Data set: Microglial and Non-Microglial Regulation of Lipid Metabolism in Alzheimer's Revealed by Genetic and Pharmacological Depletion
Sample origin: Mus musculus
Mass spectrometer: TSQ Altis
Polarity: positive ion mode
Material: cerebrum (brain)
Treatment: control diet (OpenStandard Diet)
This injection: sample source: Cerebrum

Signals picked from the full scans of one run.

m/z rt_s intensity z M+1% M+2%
648.1 756 1.1e5 - - -
656.3 756 1.0e5 - - -
978.1 756 9.8e4 - - -
640.8 756 7.7e4 - - -
557.5 756 6.9e4 - - -
522.5 757 1.1e5 - - -
944.5 757 1.1e5 - - -
982.2 757 9.8e4 - - -
950.9 757 9.7e4 - - -
936.2 757 8.8e4 - - -
634.6 757 7.7e4 - - -
884.2 758 1.3e5 1 81 -
955.2 758 1.1e5 - - -
927.5 758 9.9e4 - - -
939.7 758 8.6e4 - - -
555.2 758 7.1e4 - - -
603.6 759 1.3e5 - - -
957.5 759 1.1e5 - - -
586.4 759 1.0e5 - - -
607.8 759 8.8e4 - - -
901.3 759 8.0e4 - - -
824.1 760 2.1e5 - - -
651.5 760 1.7e5 - - -
862.1 760 1.6e5 1 75 -
707.2 760 1.5e5 - - -
712.0 760 1.4e5 - - -
867.6 760 1.3e5 - - -
904.4 760 1.2e5 - - -
942.4 760 1.1e5 - - -
565.7 760 1.1e5 - - -
972.7 760 1.1e5 - - -
880.7 760 1.1e5 - - -
946.3 760 9.3e4 - - -
930.2 760 9.2e4 - - -
975.9 760 9.1e4 - - -
983.0 760 7.8e4 - - -
864.7 761 1.6e5 - - -
702.1 761 1.3e5 - - -
660.6 761 1.2e5 - - -
542.6 761 1.1e5 - - -
